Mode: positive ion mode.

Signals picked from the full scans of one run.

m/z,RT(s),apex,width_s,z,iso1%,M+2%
792.471,949,6.0e1,4,-,-,-
837.446,949,4.5e1,8,-,-,-
740.494,949,4.5e1,10,-,-,-
970.569,949,4.5e1,4,-,-,-
746.466,949,3.6e1,5,-,-,-
743.424,950,1.3e2,6,1,46,-
607.279,950,1.1e2,30,-,-,-
627.447,950,1.0e2,7,1,51,-
759.419,950,9.7e1,6,1,46,-
650.416,950,9.1e1,9,-,-,-
753.455,950,7.2e1,4,-,-,-
819.426,950,6.2e1,5,-,-,-
868.556,950,4.4e1,6,-,-,-
969.570,950,4.3e1,9,-,-,-
850.561,950,4.1e1,4,-,-,-
643.242,950,3.7e1,16,-,-,-
679.377,950,3.2e1,4,-,-,-
786.467,950,1.1e2,4,-,-,-
673.419,950,9.7e1,6,-,-,-
764.443,950,5.1e1,5,-,-,-
629.460,950,4.2e1,7,-,-,-
913.402,950,3.7e1,5,-,-,-
676.436,950,3.7e1,7,-,-,-
399.246,951,5.3e1,6,-,-,-
315.191,951,4.2e1,5,-,-,-
793.479,951,3.8e1,5,-,-,-
316.194,951,3.6e1,5,-,-,-
271.272,951,3.4e1,4,-,-,-
739.358,951,3.3e1,5,-,-,-
615.391,951,1.0e2,5,-,-,-
383.247,951,8.8e1,5,-,-,-
531.376,951,5.2e1,10,-,-,-
188.953,951,3.5e1,10,-,-,-
391.278,952,5.5e1,9,-,-,-
419.289,952,3.1e1,5,-,-,-
270.271,952,3.1e1,3,-,-,-
181.117,952,9.3e1,4,1,23,-
802.450,952,6.2e1,6,-,-,-
843.456,952,5.2e1,5,1,61,-
795.526,952,4.8e1,5,-,-,-
723.368,953,5.9e1,4,-,-,-
752.456,953,4.2e1,4,-,-,-
550.616,953,4.1e1,4,-,-,-
401.274,953,3.6e1,6,-,-,-
865.449,953,3.0e1,4,-,-,-
781.514,953,9.3e1,18,-,-,-
554.506,953,6.5e1,4,-,-,-
608.281,953,5.5e1,26,-,-,-
188.957,953,4.1e1,4,-,-,-
805.484,953,3.9e1,5,-,-,-
775.525,953,3.6e1,5,-,-,-
747.470,954,9.9e1,12,-,-,-
738.519,954,8.3e1,9,-,-,-
769.539,954,6.7e1,7,-,-,-
796.529,954,6.2e1,8,-,-,-
146.978,954,4.4e1,20,-,-,-
831.479,954,1.1e2,8,-,-,-
801.443,954,1.0e2,6,-,-,-
804.496,954,7.9e1,5,-,-,-
784.571,954,4.9e1,4,-,-,-
745.562,954,4.3e1,4,-,-,-
606.275,954,4.1e1,8,-,-,-
676.425,954,3.1e1,5,-,-,-
142.094,954,3.0e1,20,-,-,-
716.554,955,1.3e2,7,-,-,-
763.471,955,7.4e1,3,-,-,-
243.879,955,4.2e1,3,-,-,-
935.601,955,3.8e1,5,-,-,-
143.957,955,3.4e1,18,-,-,-
636.248,955,1.3e2,5,-,-,-
716.544,955,1.3e2,12,1,54,-
730.489,955,1.2e2,19,-,-,-
653.253,955,9.6e1,6,-,-,-
655.257,955,7.2e1,7,-,-,-
754.497,955,7.2e1,11,-,-,-
671.258,955,6.0e1,9,1,50,-
723.351,955,5.5e1,3,-,-,-
741.402,955,5.4e1,4,-,-,-
865.463,955,5.4e1,3,-,-,-
102.072,955,5.0e1,9,-,-,-
635.241,955,4.7e1,4,-,-,-
614.444,955,4.5e1,2,-,-,-
505.340,955,3.7e1,6,-,-,-
188.955,955,3.6e1,5,-,-,-
652.239,955,3.5e1,4,-,-,-
755.501,956,1.2e2,5,-,-,-
554.499,956,5.9e1,7,1,58,-
794.531,956,5.3e1,4,-,-,-
798.525,956,4.7e1,4,-,-,-
590.478,956,4.3e1,6,-,-,-
759.409,956,4.3e1,6,-,-,-
567.397,956,3.9e1,4,-,-,-
660.282,956,8.1e1,4,-,-,-
352.314,956,5.6e1,3,-,-,-
836.575,956,4.6e1,4,-,-,-
563.454,956,4.4e1,7,1,53,-
737.483,956,4.0e1,7,-,-,-
586.436,956,3.9e1,6,-,-,-
733.386,956,3.3e1,4,-,-,-
685.234,957,6.9e1,5,-,-,-
